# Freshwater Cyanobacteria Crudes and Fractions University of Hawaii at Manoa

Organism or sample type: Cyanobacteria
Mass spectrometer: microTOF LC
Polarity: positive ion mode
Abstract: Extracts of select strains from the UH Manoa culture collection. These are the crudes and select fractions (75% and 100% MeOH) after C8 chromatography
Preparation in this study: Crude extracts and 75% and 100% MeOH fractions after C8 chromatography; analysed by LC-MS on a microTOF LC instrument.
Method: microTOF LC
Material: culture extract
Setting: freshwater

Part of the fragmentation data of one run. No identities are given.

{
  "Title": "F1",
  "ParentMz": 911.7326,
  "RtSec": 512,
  "mz_array": [319.2243,576.4932,583.1242,613.4800,615.4982,653.4565,655.4955,656.5011,840.5086,907.5629,909.5373,909.7204,909.9608,911.7299],
  "intensity_array": [32,9,9,31,19,10,18,11,11,12,13,100,10,90]
}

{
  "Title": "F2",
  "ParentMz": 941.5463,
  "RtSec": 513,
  "mz_array": [483.3433,502.3577,511.3000,673.3356,779.4910,780.4976,798.0452,815.4469,879.5141,881.5057,939.1057,939.6517,939.9628,941.5510],
  "intensity_array": [9,12,10,11,43,28,10,26,12,16,12,13,26,100]
}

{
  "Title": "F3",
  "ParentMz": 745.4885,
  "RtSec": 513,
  "mz_array": [313.2801,551.5123,569.4543,570.4563,571.4252,575.5068,577.5192,578.2087,667.3813,709.4408,742.4971,742.7767,743.4392,745.4984],
  "intensity_array": [11,21,21,12,12,38,22,12,12,12,14,11,21,100]
}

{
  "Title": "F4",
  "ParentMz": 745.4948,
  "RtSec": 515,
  "mz_array": [164.0804,313.2691,550.5198,569.4626,571.4472,573.4857,575.5071,576.4989,665.7684,680.4544,723.5004,742.9788,743.5095,745.4934],
  "intensity_array": [10,11,13,20,9,14,10,12,12,10,10,9,13,100]
}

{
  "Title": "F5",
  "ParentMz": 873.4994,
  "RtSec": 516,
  "mz_array": [455.3058,577.2367,579.2754,583.2552,595.2459,615.5135,616.4969,629.4755,632.4884,647.4729,648.5018,649.4996,761.9956,871.5349],
  "intensity_array": [49,52,37,38,34,43,36,37,35,100,49,40,38,37]
}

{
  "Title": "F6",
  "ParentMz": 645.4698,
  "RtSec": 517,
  "mz_array": [222.1092,296.2139,335.2073,347.2162,348.2352,360.2928,375.2516,489.3460,543.3457,641.4124,642.4104,643.0325,643.4444,645.4684],
  "intensity_array": [7,7,7,8,7,7,9,7,8,12,28,7,20,100]
}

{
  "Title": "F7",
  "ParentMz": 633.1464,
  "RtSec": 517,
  "mz_array": [129.8384,244.0880,251.0888,295.2492,339.1359,344.2853,352.2436,366.4047,374.3326,594.1357,598.4008,631.4479,631.5862,633.1478],
  "intensity_array": [33,26,25,29,25,26,33,33,25,25,26,98,47,100]
}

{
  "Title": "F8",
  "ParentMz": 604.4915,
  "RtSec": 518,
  "mz_array": [247.1649,251.1797,313.2756,327.6715,337.1432,436.1490,440.2724,455.3804,505.3529,587.4578,601.4650,602.1178,602.4923,604.4913],
  "intensity_array": [5,5,8,6,5,5,7,6,14,5,9,8,6,100]
}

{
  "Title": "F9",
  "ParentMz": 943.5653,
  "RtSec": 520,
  "mz_array": [498.3167,507.2573,511.2887,763.4977,764.4954,779.4991,780.4972,781.5198,782.5110,879.4902,925.5565,926.5520,941.5518,943.5638],
  "intensity_array": [12,15,9,36,19,16,11,26,12,24,26,14,30,100]
}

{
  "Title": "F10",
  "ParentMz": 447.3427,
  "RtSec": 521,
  "mz_array": [139.0908,207.1603,277.1772,302.2454,353.0935,355.2585,359.2772,368.3474,401.2644,411.2604,412.2434,443.2870,445.3334,447.3386],
  "intensity_array": [16,10,8,8,16,7,12,10,14,9,9,8,34,100]
}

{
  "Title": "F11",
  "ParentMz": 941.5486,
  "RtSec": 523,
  "mz_array": [291.1928,313.2712,511.2852,512.2894,523.2443,673.3472,763.4935,764.5140,779.4940,780.4987,781.5211,925.5542,939.9671,941.5493],
  "intensity_array": [5,5,11,7,5,8,13,6,45,27,12,5,5,100]
}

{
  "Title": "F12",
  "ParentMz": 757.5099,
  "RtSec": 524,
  "mz_array": [184.0710,279.2398,313.2775,314.2874,325.1953,562.5128,563.4646,564.4825,638.0360,659.4915,683.9009,747.4778,755.4949,757.4990],
  "intensity_array": [28,31,100,58,26,24,29,36,24,24,28,26,24,56]
}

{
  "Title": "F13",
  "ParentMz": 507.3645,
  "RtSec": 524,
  "mz_array": [251.1292,313.2854,314.2987,322.2935,333.1638,335.2731,423.8298,465.3098,466.3141,467.4637,468.4640,504.3798,505.3760,507.3703],
  "intensity_array": [4,6,4,4,4,5,5,3,3,4,3,6,33,100]
}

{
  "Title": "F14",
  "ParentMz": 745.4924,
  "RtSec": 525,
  "mz_array": [313.2735,361.9645,482.5588,523.3076,569.4594,570.4539,573.4840,575.5084,576.5053,590.6448,648.4315,742.4824,743.4909,745.4902],
  "intensity_array": [5,3,2,3,8,7,4,3,3,2,3,5,6,100]
}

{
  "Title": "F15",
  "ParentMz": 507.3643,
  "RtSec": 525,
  "mz_array": [265.1382,284.3010,299.2276,306.9960,322.1448,324.2075,444.4017,451.0243,463.3044,466.4518,467.4298,490.3336,505.3809,507.3642],
  "intensity_array": [7,6,6,6,7,8,6,6,8,11,8,6,42,100]
}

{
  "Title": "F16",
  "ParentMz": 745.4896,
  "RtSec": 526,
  "mz_array": [199.0268,311.2024,313.2684,314.2789,569.4550,570.4583,575.4985,667.4143,742.0927,742.5035,742.8839,743.5447,743.9860,745.4907],
  "intensity_array": [3,3,3,4,14,5,6,3,2,4,2,3,2,100]
}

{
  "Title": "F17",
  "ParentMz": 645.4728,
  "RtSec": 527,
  "mz_array": [183.1382,291.1945,295.2247,319.2222,320.2243,347.2228,354.2564,375.2545,386.1628,641.3935,642.4401,642.9403,643.4548,645.4752],
  "intensity_array": [2,3,2,3,2,4,2,5,2,2,3,2,30,100]
}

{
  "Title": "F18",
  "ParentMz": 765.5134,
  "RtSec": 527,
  "mz_array": [310.1089,413.2583,497.3080,498.3184,509.2731,567.8477,590.4875,591.5042,592.5006,616.3821,762.2947,762.5182,763.5047,765.5166],
  "intensity_array": [5,4,22,6,5,4,6,9,5,5,6,9,30,100]
}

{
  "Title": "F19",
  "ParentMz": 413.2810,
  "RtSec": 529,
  "mz_array": [190.0163,295.2383,300.8728,301.1385,302.1420,319.1884,331.1191,354.1844,375.3292,397.0743,410.4646,410.9631,411.3506],
  "intensity_array": [26,20,23,100,16,49,41,31,21,28,21,15,54]
}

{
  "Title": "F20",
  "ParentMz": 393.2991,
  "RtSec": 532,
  "mz_array": [148.9476,149.0296,149.1284,150.0327,238.1393,253.9554,280.8720,281.1791,282.1768,390.9880,391.2780,391.4671,391.7713,393.2947],
  "intensity_array": [1,19,1,5,2,1,1,3,2,1,1,1,1,100]
}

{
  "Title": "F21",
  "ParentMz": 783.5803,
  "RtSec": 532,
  "mz_array": [301.1417,393.2976,394.3003,395.3020,413.2657,414.2693],
  "intensity_array": [5,100,22,4,54,13]
}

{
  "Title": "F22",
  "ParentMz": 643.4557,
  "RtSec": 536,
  "mz_array": [251.2403,291.1933,292.1986,319.2243,320.2319,340.6873,347.2185,348.2310,375.2528,479.4691,497.3231,579.6351,641.3920,643.4562],
  "intensity_array": [1,5,1,5,1,1,3,1,5,1,1,1,3,100]
}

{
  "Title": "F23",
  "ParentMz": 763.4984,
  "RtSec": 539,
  "mz_array": [263.1905,289.1828,313.2773,373.8980,497.3121,583.4700,584.4699,591.4859,721.4215,759.5010,760.5142,761.5219,761.7730,763.4978],
  "intensity_array": [4,4,4,4,30,4,4,5,4,17,34,17,15,100]
}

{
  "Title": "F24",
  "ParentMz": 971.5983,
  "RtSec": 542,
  "mz_array": [511.2913,535.2900,673.3436,791.5323,792.5324,793.5461,807.5302,808.5330,809.5420,810.5411,953.5853,954.5807,969.5829,971.5947],
  "intensity_array": [22,8,7,35,18,8,12,7,22,10,24,21,45,100]
}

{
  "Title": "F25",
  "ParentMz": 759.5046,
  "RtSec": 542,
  "mz_array": [313.2785,576.4216,583.4779,584.4821,585.4600,589.4819,591.3577,742.4053,743.4855,743.9963,756.4996,757.5328,757.7593,759.5060],
  "intensity_array": [6,4,4,3,3,2,2,2,3,4,3,5,2,100]
}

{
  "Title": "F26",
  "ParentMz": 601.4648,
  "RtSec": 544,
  "mz_array": [199.1474,235.0606,329.1733,330.0644,343.2334,413.3313,417.3717,441.2895,524.3580,550.9619,579.5124,583.3551,599.4363,601.4653],
  "intensity_array": [4,6,3,4,4,4,4,7,4,7,4,5,8,100]
}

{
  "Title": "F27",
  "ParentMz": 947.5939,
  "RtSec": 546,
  "mz_array": [243.2077,251.2367,252.2474,279.2333,313.2762,314.2761,353.2675,354.2736,591.4980,592.5020,593.5023,879.4874,880.5014,943.6959],
  "intensity_array": [3,12,3,7,52,14,37,10,100,40,9,7,3,3]
}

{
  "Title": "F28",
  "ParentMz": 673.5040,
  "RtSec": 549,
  "mz_array": [191.0722,261.2256,319.2261,320.2177,325.1838,369.1675,375.2483,497.2888,627.4650,652.6113,660.1387,670.4361,671.4856,673.4996],
  "intensity_array": [5,4,26,4,4,5,16,6,9,5,4,4,79,100]
}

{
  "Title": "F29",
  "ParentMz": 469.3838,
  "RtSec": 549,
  "mz_array": [193.1307,223.1269,235.0802,245.2346,295.1945,329.1270,364.6619,375.3416,387.3161,427.2883,438.4285,466.3717,467.3794,469.3825],
  "intensity_array": [14,11,14,13,13,12,22,16,11,19,15,100,47,100]
}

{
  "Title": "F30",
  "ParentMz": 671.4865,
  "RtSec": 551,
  "mz_array": [223.2126,251.1292,319.2257,320.2239,375.2508,482.3207,502.3337,627.4706,628.4637,642.8434,668.4681,668.6243,669.4579,671.4875],
  "intensity_array": [4,3,9,4,8,3,2,3,3,3,3,3,4,100]
}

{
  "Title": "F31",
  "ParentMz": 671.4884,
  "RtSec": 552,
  "mz_array": [162.9963,250.1604,253.0116,264.2671,300.2871,319.2266,320.2221,328.1679,375.2539,376.2628,622.9264,652.6348,669.4440,671.4897],
  "intensity_array": [2,2,2,3,2,20,4,2,7,7,2,4,2,100]
}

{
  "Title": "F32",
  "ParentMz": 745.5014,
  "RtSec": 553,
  "mz_array": [244.2296,306.3148,324.3264,479.3047,532.4991,550.5189,551.5207,552.5245,568.5256,569.5227,742.1953,742.8671,743.5434,745.4928],
  "intensity_array": [9,16,11,14,8,47,25,7,16,17,6,6,11,100]
}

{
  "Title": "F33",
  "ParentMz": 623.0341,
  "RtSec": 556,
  "mz_array": [274.9281,290.9174,331.9466,333.9438,351.9594,393.9785,413.9767,415.9730,455.9946,475.9887,540.0040,558.0184,559.0234,623.0348],
  "intensity_array": [13,12,13,12,12,20,17,15,13,15,71,32,11,100]
}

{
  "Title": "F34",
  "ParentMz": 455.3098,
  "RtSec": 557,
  "mz_array": [253.1434,301.1382,315.1488,316.1662,329.1629,370.1725,413.2757,415.2646,437.2414,445.2083,452.4198,453.2880,453.3813,455.3113],
  "intensity_array": [5,5,4,3,7,5,4,7,6,4,5,14,8,100]
}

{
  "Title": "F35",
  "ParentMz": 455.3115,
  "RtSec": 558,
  "mz_array": [203.1523,244.2473,271.2555,301.1468,302.1346,315.1588,330.1571,353.2253,390.2699,411.2733,413.2585,433.3844,453.3416,455.3116],
  "intensity_array": [3,3,3,3,4,13,3,3,4,4,4,3,6,100]
}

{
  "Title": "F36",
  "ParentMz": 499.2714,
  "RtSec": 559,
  "mz_array": [260.2411,315.1582,324.2764,329.1848,345.2085,389.3260,406.4398,444.4151,455.3139,456.3131,457.3064,462.3581,496.5168,499.2724],
  "intensity_array": [8,9,7,7,8,9,14,9,100,39,9,7,8,59]
}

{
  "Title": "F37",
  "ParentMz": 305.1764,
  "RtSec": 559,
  "mz_array": [214.0331,228.0094,248.0978,257.1245,305.1727],
  "intensity_array": [8,7,12,14,100]
}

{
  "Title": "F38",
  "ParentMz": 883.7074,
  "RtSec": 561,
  "mz_array": [455.3093,467.3195,583.2554,614.4869,627.4569,628.4568,867.5858,879.5004,880.2839,880.4905,881.5218,881.7019,882.0848,883.7016],
  "intensity_array": [14,6,6,6,12,7,7,7,8,22,13,9,10,100]
}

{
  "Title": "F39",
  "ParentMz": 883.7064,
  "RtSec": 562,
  "mz_array": [277.2204,291.1986,455.3099,583.2467,584.2548,613.4731,627.4675,628.4578,879.4979,880.5018,881.5107,881.6911,882.0905,883.7051],
  "intensity_array": [18,8,23,12,10,11,9,15,16,13,9,20,26,100]
}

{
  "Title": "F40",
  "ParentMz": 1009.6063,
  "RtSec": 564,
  "mz_array": [551.3025,677.7135,781.2609,783.0615,831.5557,847.5598,848.5624,985.2603,993.6078,1004.6409,1007.0353,1007.6828,1008.0246,1009.6189],
  "intensity_array": [9,9,9,9,8,54,31,8,10,10,8,35,49,100]
}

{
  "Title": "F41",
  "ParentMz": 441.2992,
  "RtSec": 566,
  "mz_array": [216.0522,223.1269,269.3063,315.1639,349.2088,394.3227,398.3456,421.3531,426.4059,437.2014,438.5086,439.1896,439.3716,441.2967],
  "intensity_array": [12,14,8,17,13,14,7,8,9,7,14,9,90,100]
}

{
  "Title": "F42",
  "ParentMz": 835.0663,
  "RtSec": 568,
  "mz_array": [305.2896,313.2712,335.7051,463.2907,539.3527,551.3360,576.4320,620.8916,650.9174,794.0165,823.7666,826.0185,832.6570,835.0622],
  "intensity_array": [10,17,11,10,10,11,13,10,9,9,10,10,9,100]
}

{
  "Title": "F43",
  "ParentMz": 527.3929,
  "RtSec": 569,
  "mz_array": [232.0699,283.2701,286.1850,311.2212,312.2228,337.2440,455.3246,457.1096,489.4420,490.4237,523.3950,523.5409,524.5624,525.4095],
  "intensity_array": [45,71,65,100,53,84,57,49,88,80,47,47,51,67]
}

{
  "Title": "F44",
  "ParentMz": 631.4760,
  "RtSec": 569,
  "mz_array": [177.0922,193.1242,223.1347,265.1821,266.1860,295.1881,311.2244,337.2352,338.2368,367.2465,383.2774,455.3332,456.3338,629.4949],
  "intensity_array": [89,36,20,100,17,92,34,91,28,20,52,89,27,20]
}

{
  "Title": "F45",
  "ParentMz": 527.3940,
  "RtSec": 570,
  "mz_array": [177.0903,250.0696,261.2087,283.1735,360.1235,377.3449,455.3294,456.3467,488.4275,489.4447,490.4606,508.4817,524.2996,525.3447],
  "intensity_array": [40,62,47,48,48,34,34,71,100,31,31,33,43,48]
}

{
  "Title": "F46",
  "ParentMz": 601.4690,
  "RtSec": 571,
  "mz_array": [177.0916,178.1012,193.1255,223.1424,265.1815,295.1897,311.2204,337.2350,338.2373,367.2422,455.3311,456.3370,497.3792,599.4587],
  "intensity_array": [87,12,43,13,12,43,18,100,20,24,100,64,27,20]
}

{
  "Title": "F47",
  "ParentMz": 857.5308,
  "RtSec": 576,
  "mz_array": [476.3197,503.2426,504.2485,720.2292,763.6483,822.7606,823.6807,824.6743,830.0724,853.5381,854.5224,854.8151,855.6708,857.5280],
  "intensity_array": [21,86,22,21,17,18,43,41,20,22,49,21,52,100]
}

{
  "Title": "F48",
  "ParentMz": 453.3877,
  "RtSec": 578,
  "mz_array": [187.0406,227.2112,282.2946,315.1582,330.2034,337.1783,391.2401,393.2981,404.2708,413.2570,437.3080,450.3713,451.2951,453.3872],
  "intensity_array": [10,10,11,8,9,8,9,10,8,14,7,10,7,100]
}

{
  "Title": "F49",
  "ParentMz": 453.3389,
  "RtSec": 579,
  "mz_array": [187.0389,266.1772,293.1718,337.2368,389.3385,392.2495,413.2795,414.2780,440.9414,449.8337,450.2831,450.8754,451.2680,451.3611],
  "intensity_array": [100,38,36,43,48,55,43,48,19,19,31,21,62,19]
}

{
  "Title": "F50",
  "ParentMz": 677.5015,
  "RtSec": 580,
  "mz_array": [150.1248,295.2054,325.1953,417.2865,418.2968,435.2916,509.3445,572.4560,589.9324,590.4772,591.4755,615.5255,674.5733,675.5152],
  "intensity_array": [35,36,30,30,40,100,36,34,35,56,35,35,36,71]
}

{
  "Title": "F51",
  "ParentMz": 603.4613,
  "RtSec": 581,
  "mz_array": [291.1972,305.2005,347.2011,354.3404,390.2699,473.3748,545.4694,583.3007,584.6029,586.5928,586.8553,600.5290,601.4540,603.4626],
  "intensity_array": [16,5,6,5,5,5,7,6,6,6,6,12,18,100]
}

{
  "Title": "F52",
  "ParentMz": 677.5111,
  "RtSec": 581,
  "mz_array": [265.1590,271.0666,283.2272,295.1772,383.2870,393.2728,395.2853,435.2731,436.2968,472.2936,590.4802,674.5074,675.4920,677.5085],
  "intensity_array": [6,5,5,6,5,5,5,12,8,5,8,7,18,100]
}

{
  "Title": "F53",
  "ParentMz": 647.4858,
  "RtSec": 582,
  "mz_array": [335.2237,336.2309,378.3238,391.2466,419.3666,561.4063,573.5889,581.4168,582.5856,610.5311,630.4732,644.4925,645.4921,647.4818],
  "intensity_array": [14,6,8,9,6,8,9,7,8,7,7,14,26,100]
}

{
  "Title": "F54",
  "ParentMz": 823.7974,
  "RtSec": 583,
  "mz_array": [646.7120,754.5616,781.4905,782.4879,782.6513,783.5119,783.6851,784.7048,785.6965,798.0452,819.6546,820.3123,820.6172,821.5577],
  "intensity_array": [38,29,100,45,29,35,30,42,33,30,30,50,37,53]
}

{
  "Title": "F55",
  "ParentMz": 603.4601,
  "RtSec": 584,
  "mz_array": [263.1698,277.1029,289.2232,291.1970,292.0814,292.1903,445.4505,526.4182,532.4465,587.5195,600.5031,601.4836,601.6799,603.4669],
  "intensity_array": [7,8,6,36,6,7,6,7,7,9,12,33,7,100]
}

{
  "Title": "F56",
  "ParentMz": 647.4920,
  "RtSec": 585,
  "mz_array": [193.0952,269.1075,294.0894,304.1879,326.1501,347.2011,364.3090,371.2403,461.4128,557.4598,585.4700,634.0169,644.4689,645.5032],
  "intensity_array": [18,19,17,25,23,18,17,23,24,22,19,29,20,100]
}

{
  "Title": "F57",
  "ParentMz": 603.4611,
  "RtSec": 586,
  "mz_array": [222.1187,264.0806,291.1998,292.1946,335.2614,347.2249,427.4201,491.4070,546.4822,568.2123,581.5244,600.5487,601.4960,603.4610],
  "intensity_array": [9,5,13,6,6,5,7,6,5,7,5,9,10,100]
}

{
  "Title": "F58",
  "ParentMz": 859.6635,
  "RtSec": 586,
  "mz_array": [343.1980,503.2444,764.6691,765.6667,823.6834,824.6779,827.0815,855.6968,856.2353,856.3073,857.2059,857.6923,858.0521,859.6659],
  "intensity_array": [10,23,14,14,100,59,10,16,15,19,15,31,17,51]
}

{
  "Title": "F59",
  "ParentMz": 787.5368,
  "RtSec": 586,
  "mz_array": [116.0346,304.1990,312.1778,361.2978,532.3877,606.8981,637.9233,762.4884,767.6379,783.5212,783.6697,784.5460,784.6818,785.6447],
  "intensity_array": [22,21,25,19,31,21,22,21,21,28,19,23,19,100]
}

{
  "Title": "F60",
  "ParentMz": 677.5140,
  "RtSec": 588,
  "mz_array": [177.0872,221.0939,311.1987,335.2848,367.2349,380.3599,548.9736,590.4718,591.4699,596.8268,615.5027,674.4581,675.5005,677.5090],
  "intensity_array": [19,16,17,19,16,16,19,38,23,26,26,23,17,100]
}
